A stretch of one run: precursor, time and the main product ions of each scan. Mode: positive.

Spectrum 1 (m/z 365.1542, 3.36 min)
363.186|100.00; 185.120|91.44; 265.136|80.02; 347.216|77.11;
251.128|74.26; 345.192|71.41; 225.123|68.55; 313.079|68.55;
285.186|65.70; 105.033|62.84; 243.100|62.84; 273.111|62.84;
287.066|62.84; 106.049|59.99; 150.030|59.99; 167.072|59.99;
244.098|59.99; 168.078|57.14

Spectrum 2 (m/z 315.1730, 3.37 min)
149.060|100.00; 279.137|57.28; 105.035|39.11; 280.137|22.07;
211.074|20.39; 150.065|16.76; 225.092|13.68; 131.047|11.18;
107.050|10.89; 158.124|10.61; 281.146|10.33; 241.089|9.78;
297.149|9.50; 212.084|9.22; 315.176|9.22; 128.057|8.66;
298.149|8.38; 220.094|8.10

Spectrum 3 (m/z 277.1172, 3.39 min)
109.066|100.00; 275.120|96.39; 124.079|89.25; 193.078|89.25;
262.143|89.25; 103.052|85.71; 131.108|85.71; 155.065|85.71;
176.854|85.71; 141.966|82.11; 267.060|82.11; 232.103|78.57;
105.032|75.00; 242.941|75.00; 255.121|75.00; 260.128|75.00;
123.056|71.43; 145.098|71.43

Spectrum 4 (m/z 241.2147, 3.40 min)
201.111|100.00; 225.112|50.00; 229.087|46.29; 239.094|40.75;
163.077|36.13; 223.094|33.35; 229.117|28.71; 238.094|26.85;
192.192|25.94; 195.059|25.94; 230.033|25.00; 129.052|23.15;
210.043|23.15; 212.097|23.15; 97.067|22.23; 239.064|22.23;
97.948|20.38; 107.083|20.38

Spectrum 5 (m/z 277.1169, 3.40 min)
196.072|100.00; 235.111|93.33; 256.122|83.31; 109.066|79.98;
147.996|79.98; 149.100|79.98; 219.136|79.98; 275.195|79.98;
195.028|76.70; 220.085|76.70; 197.021|73.36; 205.070|73.36;
250.081|73.36; 253.001|73.36; 255.089|73.36; 120.090|70.02;
141.020|70.02; 204.075|70.02

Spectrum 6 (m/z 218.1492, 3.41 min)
201.112|100.00; 202.116|20.75; 129.055|17.52; 111.045|14.01;
183.099|9.44; 130.046|8.09; 178.073|7.28; 139.006|7.01;
171.085|6.74; 196.070|6.74; 187.075|5.93; 179.003|5.66;
184.101|5.66; 97.027|5.39; 153.090|5.39; 202.997|5.39;
107.051|5.12; 155.067|5.12

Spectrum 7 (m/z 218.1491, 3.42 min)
201.113|100.00; 129.054|32.18; 111.044|21.88; 202.114|15.37;
183.103|8.32; 155.108|6.33; 199.103|5.43; 169.080|5.24;
203.113|4.88; 119.015|4.70; 201.081|4.70; 216.103|4.70;
109.103|4.16; 161.046|4.16; 178.059|4.16; 196.043|4.16;
90.902|3.98; 112.051|3.98

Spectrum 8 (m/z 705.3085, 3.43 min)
365.134|100.00; 181.050|52.25; 199.059|20.97; 219.098|18.38;
182.055|15.48; 366.140|15.48; 343.101|13.22; 361.159|11.94;
418.659|10.97; 702.351|10.32; 181.118|10.00; 363.217|9.68;
408.240|9.68; 554.672|9.36; 163.076|9.03; 703.755|9.03;
192.101|8.71; 254.315|8.71

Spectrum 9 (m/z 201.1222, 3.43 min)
111.044|100.00; 129.055|80.02; 101.060|61.95; 183.102|14.33;
137.096|8.03; 112.048|7.30; 155.108|7.30; 139.114|6.66;
130.060|5.02; 147.066|4.11; 121.101|3.56; 165.092|3.56;
184.104|3.29; 102.063|3.19; 91.052|2.74; 110.846|2.56;
101.901|2.46; 152.056|2.37

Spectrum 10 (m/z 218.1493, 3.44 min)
201.111|100.00; 129.054|15.92; 111.045|13.38; 201.144|9.98;
183.102|8.28; 138.030|7.01; 137.099|6.79; 157.052|6.79;
202.116|6.37; 175.150|5.73; 147.088|5.31; 166.089|5.10;
189.134|5.10; 161.056|4.88; 181.118|4.88; 216.030|4.88;
101.060|4.67; 115.055|4.46

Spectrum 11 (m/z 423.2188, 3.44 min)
223.094|100.00; 225.109|16.36; 224.098|10.42; 309.182|4.22;
261.062|3.69; 423.223|3.69; 245.141|3.56; 227.125|3.43;
220.941|3.30; 317.195|3.17; 359.268|3.17; 120.081|3.03;
269.081|3.03; 149.097|2.90; 165.050|2.90; 166.085|2.90;
290.150|2.90; 326.228|2.90

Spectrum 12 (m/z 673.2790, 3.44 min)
181.050|100.00; 151.039|32.81; 182.054|23.41; 313.091|21.12;
331.153|15.53; 343.155|13.99; 326.095|11.96; 325.092|10.43;
157.097|9.67; 343.100|9.16; 314.096|8.91; 638.590|7.89;
119.086|7.64; 199.057|7.64; 97.027|7.38; 171.061|7.38;
327.209|7.38; 454.527|7.12

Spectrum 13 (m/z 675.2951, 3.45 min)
151.038|100.00; 313.091|77.49; 365.137|34.72; 337.104|29.13;
169.048|18.18; 345.167|18.18; 181.049|16.94; 137.060|14.26;
335.176|12.81; 327.156|11.78; 181.087|9.92; 314.095|9.50;
170.052|9.30; 125.058|8.89; 123.045|7.85; 149.054|7.85;
175.072|7.64; 331.150|7.23

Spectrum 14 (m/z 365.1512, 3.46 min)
363.179|100.00; 165.091|91.15; 363.204|82.23; 245.115|71.15;
233.079|66.69; 363.244|62.23; 170.988|60.03; 326.085|60.03;
253.080|57.80; 163.079|55.57; 257.123|55.57; 362.990|55.57;
253.213|53.34; 325.177|53.34; 177.097|51.11; 177.996|51.11;
311.186|51.11; 331.196|51.11

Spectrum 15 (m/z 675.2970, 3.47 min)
365.137|100.00; 151.039|76.42; 313.091|55.76; 337.102|55.76;
314.095|23.94; 169.049|18.03; 435.186|12.79; 105.034|12.13;
327.157|12.13; 225.083|11.15; 335.183|11.15; 343.155|10.82;
315.115|10.49; 341.145|10.49; 368.702|10.16; 526.283|10.16;
418.419|9.84; 329.707|9.51

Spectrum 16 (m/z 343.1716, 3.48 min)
163.075|100.00; 105.033|63.13; 164.079|14.89; 235.163|12.41;
252.072|10.64; 165.007|9.93; 153.100|9.58; 214.152|9.22;
244.117|9.22; 113.061|8.51; 155.108|8.51; 183.099|8.51;
187.113|8.51; 245.100|8.51; 255.204|8.51; 265.149|8.51;
123.089|8.15; 143.105|8.15

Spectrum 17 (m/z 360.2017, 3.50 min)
163.075|100.00; 105.033|28.49; 164.078|22.16; 223.143|6.54;
299.099|6.33; 129.063|5.91; 213.077|5.91; 314.104|5.70;
142.075|5.48; 155.117|5.48; 295.103|5.48; 153.090|5.06;
345.233|5.06; 144.969|4.85; 243.096|4.85; 269.159|4.85;
343.153|4.85; 127.078|4.64

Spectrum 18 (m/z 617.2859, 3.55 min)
614.754|100.00; 615.251|89.36; 317.118|82.94; 235.136|76.58;
285.186|65.94; 245.093|63.80; 334.206|63.80; 418.744|63.80;
367.889|61.71; 406.907|59.57; 277.052|57.43; 353.715|57.43;
602.631|57.43; 133.063|55.30; 139.041|55.30; 344.144|55.30;
369.222|55.30; 110.075|53.16

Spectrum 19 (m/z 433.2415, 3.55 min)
307.169|100.00; 107.050|50.78; 361.177|32.08; 349.179|29.59;
187.111|26.49; 379.193|25.85; 308.174|22.74; 233.081|17.14;
145.066|15.58; 131.048|14.95; 305.156|14.33; 91.054|13.09;
223.101|12.77; 309.175|12.15; 147.077|11.52; 174.062|9.34;
191.102|9.34; 199.108|9.34

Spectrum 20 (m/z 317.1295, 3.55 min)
149.059|100.00; 105.034|19.73; 150.065|9.05; 107.048|8.36;
185.032|7.19; 291.038|6.73; 260.102|6.26; 109.101|6.03;
289.176|6.03; 209.112|5.80; 106.045|5.57; 219.015|5.57;
132.027|5.34; 159.016|5.34; 201.012|5.34; 261.098|5.34;
93.070|5.11; 249.025|5.11

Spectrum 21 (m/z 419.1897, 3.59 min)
205.085|100.00; 235.095|45.39; 217.086|42.43; 383.147|40.14;
167.070|37.82; 247.098|30.27; 117.069|28.96; 330.110|28.30;
265.108|26.64; 401.158|22.69; 190.063|19.74; 173.059|19.41;
218.084|19.41; 145.064|18.09; 206.087|17.76; 331.120|17.43;
351.125|15.14; 248.091|14.81

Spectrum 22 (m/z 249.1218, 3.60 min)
218.125|100.00; 191.104|96.65; 150.045|93.31; 247.070|93.31;
187.091|89.96; 107.050|86.67; 189.131|86.67; 211.012|86.67;
219.059|86.67; 182.897|79.98; 143.098|76.63; 166.079|76.63;
172.048|76.63; 178.041|76.63; 229.216|76.63; 243.080|76.63;
205.118|73.34; 230.108|73.34

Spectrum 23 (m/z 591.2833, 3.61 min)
365.135|100.00; 366.137|18.87; 249.108|11.74; 286.140|8.16;
117.065|7.14; 187.108|7.14; 329.201|7.14; 393.724|7.14;
424.185|7.14; 381.273|6.88; 460.745|6.88; 367.137|6.63;
409.676|6.63; 107.054|6.38; 144.116|6.38; 260.144|6.38;
281.144|6.38; 368.217|6.38

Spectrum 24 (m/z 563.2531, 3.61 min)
337.104|100.00; 249.108|50.49; 338.103|24.65; 339.116|9.30;
250.112|8.14; 561.276|7.67; 207.120|6.51; 519.499|6.51;
466.100|6.28; 408.128|6.05; 507.514|6.05; 257.100|5.81;
274.160|5.81; 365.138|5.81; 351.110|5.58; 391.899|5.58;
399.139|5.58; 419.151|5.58

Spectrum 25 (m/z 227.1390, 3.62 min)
163.111|100.00; 209.115|64.06; 181.122|41.53; 149.060|27.22;
135.116|19.86; 145.101|15.84; 95.086|14.28; 210.124|12.72;
164.116|9.38; 173.095|9.38; 182.123|9.38; 107.087|9.15;
149.096|8.26; 109.100|8.04; 225.109|7.37; 119.083|6.70;
121.044|6.70; 156.074|6.70

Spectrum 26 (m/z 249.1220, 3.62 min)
201.078|100.00; 173.136|96.43; 145.022|92.86; 185.084|92.86;
247.068|92.86; 166.068|89.29; 216.115|89.29; 163.112|85.71;
171.064|85.71; 179.002|85.71; 238.081|85.71; 95.084|82.14;
121.103|78.57; 149.092|78.57; 195.139|78.57; 215.099|78.57;
236.122|78.57; 202.119|75.00

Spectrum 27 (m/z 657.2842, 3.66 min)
181.050|100.00; 343.105|47.39; 339.153|19.69; 107.049|15.70;
182.049|15.70; 325.097|14.15; 451.264|13.84; 323.190|12.30;
157.068|11.69; 189.093|11.69; 284.099|11.69; 297.148|11.69;
423.187|11.69; 530.089|11.69; 639.245|11.08; 105.031|10.77;
199.068|10.77; 235.093|10.46

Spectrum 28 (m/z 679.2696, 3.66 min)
365.136|100.00; 337.106|50.15; 366.139|44.07; 338.105|11.87;
567.615|9.50; 673.426|9.50; 363.156|9.23; 644.976|8.18;
109.063|7.92; 391.155|7.65; 580.636|7.65; 541.327|7.39;
677.314|7.39; 161.097|7.12; 317.199|7.12; 355.223|7.12;
375.237|7.12; 515.473|7.12

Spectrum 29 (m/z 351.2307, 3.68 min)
349.198|100.00; 349.164|59.24; 327.037|50.00; 277.231|48.14;
314.259|48.14; 153.093|46.30; 333.149|46.30; 148.025|44.43;
138.872|42.59; 259.170|42.59; 321.209|42.59; 263.097|40.73;
267.127|40.73; 267.158|40.73; 290.063|40.73; 318.205|40.73;
335.186|40.73; 155.062|37.03

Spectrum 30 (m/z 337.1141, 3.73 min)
335.182|100.00; 179.053|21.82; 281.134|21.06; 163.056|18.80;
99.043|18.04; 189.164|18.04; 335.222|18.04; 237.989|17.30;
293.878|17.30; 111.009|16.55; 133.104|16.55; 139.053|16.55;
234.152|16.55; 243.084|16.55; 320.191|16.55; 335.125|16.55;
150.094|15.79; 189.071|15.79

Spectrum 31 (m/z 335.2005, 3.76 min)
150.064|100.00; 105.033|97.68; 109.041|74.46; 317.138|65.13;
125.100|62.81; 149.094|60.49; 151.067|60.49; 255.146|60.49;
318.233|60.49; 109.066|58.17; 240.129|58.17; 318.166|58.17;
179.002|55.85; 106.043|53.52; 149.060|53.52; 281.171|53.52;
311.063|53.52; 143.105|51.16

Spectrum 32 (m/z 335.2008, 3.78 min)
150.060|100.00; 149.058|82.40; 333.218|38.44; 333.169|37.36;
163.008|29.66; 139.034|28.56; 153.090|28.56; 236.155|27.46;
133.062|26.36; 181.099|26.36; 169.108|25.28; 316.292|25.28;
106.035|24.18; 165.073|24.18; 222.078|24.18; 259.138|24.18;
120.081|23.08; 97.064|20.88

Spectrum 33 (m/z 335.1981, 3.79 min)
149.061|100.00; 150.066|90.38; 333.167|84.62; 222.078|69.24;
151.063|63.48; 307.106|51.90; 298.209|50.00; 317.163|50.00;
137.102|48.07; 152.064|48.07; 163.023|44.21; 209.165|44.21;
121.048|42.31; 297.145|42.31; 267.098|40.38; 289.093|40.38;
327.702|40.38; 151.092|38.45

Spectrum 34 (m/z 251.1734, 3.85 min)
249.145|100.00; 233.151|58.97; 209.939|37.17; 216.150|33.33;
99.029|32.04; 105.031|32.04; 204.959|32.04; 152.120|30.75;
235.188|30.75; 111.014|29.48; 151.148|29.48; 210.089|29.48;
160.996|28.20; 149.094|26.91; 191.105|26.91; 224.964|25.64;
231.165|25.64; 135.931|24.36

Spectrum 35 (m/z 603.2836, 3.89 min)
365.134|100.00; 261.111|14.44; 366.138|12.24; 601.302|4.53;
367.144|4.28; 263.110|4.16; 441.130|4.16; 129.079|3.31;
362.009|3.31; 485.154|3.31; 105.068|3.18; 153.068|3.18;
228.142|3.18; 432.254|3.18; 482.191|3.18; 508.190|3.18;
160.059|3.06; 510.686|3.06

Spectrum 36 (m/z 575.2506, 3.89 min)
337.104|100.00; 261.108|35.91; 338.106|24.55; 262.115|8.12;
339.115|7.94; 365.137|6.32; 333.204|5.41; 159.092|5.23;
367.726|5.05; 239.135|4.87; 347.809|4.87; 417.143|4.69;
111.045|4.51; 115.051|4.51; 133.097|4.51; 177.060|4.51;
247.134|4.51; 330.917|4.51

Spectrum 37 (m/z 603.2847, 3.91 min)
365.135|100.00; 366.137|32.62; 261.111|22.38; 366.194|9.28;
262.104|8.33; 318.208|7.62; 387.144|7.62; 444.154|7.62;
289.135|7.38; 378.727|7.38; 382.182|6.90; 213.109|6.67;
293.084|6.43; 366.008|6.19; 374.702|6.19; 388.153|5.95;
479.255|5.95; 445.152|5.71

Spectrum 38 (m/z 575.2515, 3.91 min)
337.107|100.00; 261.108|29.27; 338.110|28.66; 365.135|20.25;
366.137|13.09; 233.077|12.15; 262.110|11.52; 297.183|10.90;
267.166|9.97; 402.196|9.03; 436.265|8.72; 131.045|8.10;
256.068|8.10; 443.258|8.10; 345.148|7.79; 383.163|7.79;
540.361|7.79; 227.148|7.48

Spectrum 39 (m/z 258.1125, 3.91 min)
163.076|100.00; 105.032|35.23; 239.126|31.45; 164.077|28.93;
217.082|18.87; 240.127|18.24; 241.145|17.61; 123.117|15.72;
123.078|15.10; 162.886|15.10; 243.056|15.10; 145.127|14.47;
167.100|14.47; 171.103|14.47; 176.072|14.47; 226.164|14.47;
231.113|14.47; 240.104|14.47

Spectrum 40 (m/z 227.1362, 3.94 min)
149.059|100.00; 211.140|49.42; 223.089|31.77; 186.070|30.58;
121.101|29.41; 109.102|28.23; 133.096|28.23; 203.076|28.23;
99.082|27.06; 105.036|27.06; 145.998|27.06; 106.041|25.87;
143.953|25.87; 156.116|25.87; 181.960|25.87; 209.149|25.87;
141.095|24.71; 149.089|24.71

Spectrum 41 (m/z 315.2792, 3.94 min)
212.201|100.00; 149.059|40.97; 105.033|14.22; 213.204|10.92;
150.062|7.73; 106.038|4.10; 313.213|4.10; 129.000|3.98;
313.139|3.87; 149.024|3.53; 148.888|3.07; 242.121|2.84;
267.141|2.84; 253.077|2.73; 261.188|2.73; 175.155|2.62;
179.021|2.62; 119.070|2.50

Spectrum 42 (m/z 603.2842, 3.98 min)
365.136|100.00; 366.137|29.05; 261.109|20.58; 367.140|7.29;
363.175|4.18; 412.744|3.75; 237.107|3.11; 455.243|3.00;
249.009|2.89; 263.115|2.89; 180.121|2.79; 239.067|2.79;
279.184|2.79; 415.155|2.79; 165.112|2.68; 344.188|2.68;
365.198|2.68; 123.087|2.57

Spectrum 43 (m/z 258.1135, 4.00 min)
163.075|100.00; 239.129|62.84; 105.033|50.39; 164.079|19.43;
240.131|8.96; 179.001|5.72; 165.082|3.86; 197.009|3.79;
106.036|3.65; 241.130|2.89; 133.017|2.83; 116.998|2.48;
217.084|2.41; 215.017|2.00; 194.035|1.93; 209.064|1.93;
236.096|1.86; 169.101|1.72

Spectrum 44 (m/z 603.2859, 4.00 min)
365.136|100.00; 261.110|28.86; 366.138|25.32; 367.143|11.49;
262.111|6.14; 125.064|5.35; 323.066|4.57; 329.306|4.57;
151.045|4.18; 95.088|3.52; 210.095|3.52; 259.087|3.52;
221.121|3.39; 277.310|3.39; 285.159|3.39; 541.341|3.39;
576.332|3.39; 450.213|3.26

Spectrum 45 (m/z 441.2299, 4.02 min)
271.153|100.00; 279.137|71.08; 407.296|68.87; 227.128|57.77;
233.122|55.53; 312.235|55.53; 270.047|53.32; 283.086|53.32;
406.254|53.32; 275.195|51.11; 137.041|48.89; 211.093|48.89;
261.105|48.89; 157.082|46.65; 193.053|46.65; 309.200|46.65;
313.191|46.65; 348.139|46.65

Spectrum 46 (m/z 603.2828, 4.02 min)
365.136|100.00; 366.138|29.91; 261.109|25.20; 367.139|7.66;
262.118|5.89; 213.112|4.57; 299.842|4.27; 371.667|4.27;
299.157|4.12; 311.052|3.98; 401.215|3.98; 111.041|3.83;
131.083|3.83; 347.153|3.83; 427.299|3.83; 596.050|3.83;
601.248|3.83; 226.185|3.68

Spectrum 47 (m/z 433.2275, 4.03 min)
155.069|100.00; 111.044|44.35; 389.181|44.35; 217.105|29.85;
173.081|21.46; 101.061|19.13; 156.074|17.68; 137.059|17.39;
127.077|14.50; 113.063|12.75; 231.124|11.60; 261.135|11.30;
413.214|11.01; 345.150|9.57; 199.083|8.41; 390.182|8.41;
261.111|8.12; 288.078|7.82

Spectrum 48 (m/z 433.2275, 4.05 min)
155.070|100.00; 401.218|70.35; 227.127|68.67; 111.044|60.17;
217.106|56.79; 413.214|56.79; 389.181|44.91; 245.138|37.28;
383.201|30.51; 105.046|25.42; 345.170|23.73; 102.091|22.04;
119.087|22.04; 143.103|22.04; 148.057|22.04; 199.086|22.04;
303.184|22.04; 258.109|21.18

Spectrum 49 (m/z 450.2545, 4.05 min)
433.205|100.00; 434.210|37.45; 111.044|13.01; 227.126|12.06;
333.168|11.74; 416.290|11.11; 447.237|11.11; 435.213|10.47;
161.064|10.16; 413.221|10.16; 389.185|9.84; 273.124|9.52;
127.075|8.57; 130.088|8.25; 236.085|8.25; 243.119|8.25;
363.714|8.25; 155.071|7.93

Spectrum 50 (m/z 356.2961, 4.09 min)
256.227|100.00; 321.173|100.00; 354.231|92.10; 140.151|86.81;
163.109|78.95; 327.220|73.67; 125.098|71.05; 258.105|68.43;
319.138|68.43; 177.132|65.76; 238.152|65.76; 323.175|65.76;
149.096|63.14; 97.064|60.52; 107.050|60.52; 107.083|60.52;
235.166|60.52; 323.095|60.52

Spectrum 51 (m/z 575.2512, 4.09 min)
337.103|100.00; 261.109|59.28; 338.106|28.15; 339.114|10.42;
365.139|10.42; 262.109|6.69; 265.145|6.69; 263.121|6.38;
459.248|5.91; 358.079|5.76; 340.064|5.60; 369.195|4.67;
329.284|4.20; 542.299|4.20; 222.140|4.04; 420.226|4.04;
436.938|4.04; 229.125|3.73

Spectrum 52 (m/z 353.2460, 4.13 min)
351.212|100.00; 253.135|29.35; 334.213|29.35; 209.062|28.26;
301.104|28.26; 309.106|28.26; 249.119|26.10; 288.156|26.10;
343.234|26.10; 208.102|25.00; 263.152|25.00; 315.102|25.00;
121.074|23.92; 175.116|23.92; 180.100|23.92; 197.105|23.92;
209.116|23.92; 253.172|23.92

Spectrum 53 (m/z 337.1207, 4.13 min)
321.177|100.00; 335.221|89.76; 303.143|76.91; 209.128|61.55;
176.070|58.99; 181.129|56.42; 191.107|56.42; 318.155|56.42;
335.250|56.42; 105.074|53.86; 183.096|53.86; 261.034|53.86;
139.008|51.26; 197.024|51.26; 301.142|51.26; 121.063|48.70;
124.119|48.70; 151.040|48.70

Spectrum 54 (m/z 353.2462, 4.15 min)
351.215|100.00; 312.052|89.62; 196.021|68.75; 251.110|58.37;
175.111|56.25; 295.082|54.18; 259.122|52.12; 91.058|50.00;
219.139|50.00; 258.102|50.00; 267.157|50.00; 195.103|47.93;
277.088|47.93; 309.158|47.93; 317.168|47.93; 328.178|47.93;
109.061|45.84; 153.127|45.84

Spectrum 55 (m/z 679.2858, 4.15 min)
365.137|100.00; 337.104|59.57; 366.134|23.03; 351.173|9.07;
105.070|8.33; 149.067|8.33; 568.767|7.35; 677.410|7.11;
227.086|6.86; 357.969|6.86; 494.279|6.86; 597.605|6.86;
629.577|6.86; 109.068|6.37; 321.095|6.37; 322.650|6.37;
338.115|6.37; 348.258|6.37

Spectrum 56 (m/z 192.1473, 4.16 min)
119.049|100.00; 91.055|21.66; 120.051|18.23; 135.115|15.39;
105.032|14.82; 175.144|10.54; 101.077|7.98; 95.084|7.41;
100.077|7.41; 133.100|7.41; 155.074|6.84; 164.109|6.84;
177.087|6.84; 123.038|6.55; 158.100|6.55; 121.050|5.70;
134.101|5.70; 166.979|5.70

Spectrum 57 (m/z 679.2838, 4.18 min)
365.135|100.00; 337.106|37.38; 366.140|26.71; 573.748|16.03;
367.145|15.14; 271.169|9.79; 417.845|9.79; 363.174|9.50;
305.373|8.91; 385.232|8.61; 677.381|8.61; 334.202|8.31;
655.706|8.31; 337.208|8.01; 542.804|8.01; 230.156|7.71;
260.160|7.71; 356.716|7.71

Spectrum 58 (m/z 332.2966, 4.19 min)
149.060|100.00; 150.062|26.22; 105.034|25.20; 330.263|11.45;
314.265|9.16; 181.094|7.12; 315.275|7.12; 230.938|6.62;
269.038|6.62; 155.079|6.11; 174.138|6.11; 243.211|6.11;
313.188|6.11; 330.198|6.11; 232.142|5.85; 242.114|5.85;
245.944|5.85; 198.254|5.60

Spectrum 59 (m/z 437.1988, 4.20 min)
435.275|100.00; 377.158|93.16; 235.137|30.63; 435.239|25.00;
318.144|23.13; 378.156|23.13; 403.286|22.50; 419.239|21.26;
317.140|17.51; 417.228|17.51; 91.056|16.88; 257.078|16.88;
339.117|16.88; 343.156|16.25; 191.152|15.63; 270.211|15.63;
351.114|15.63; 435.165|15.63

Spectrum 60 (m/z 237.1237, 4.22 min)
163.075|100.00; 105.033|72.41; 115.073|28.25; 164.075|13.64;
106.034|9.09; 117.095|9.09; 146.154|8.44; 151.118|8.12;
228.103|8.12; 175.103|7.79; 125.093|7.46; 150.142|7.46;
178.080|7.46; 97.064|6.49; 155.050|6.49; 173.051|6.49;
210.891|6.49; 214.094|6.49

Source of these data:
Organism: Homo sapiens
Instrument: maXis
Material: skin swab
Dataset: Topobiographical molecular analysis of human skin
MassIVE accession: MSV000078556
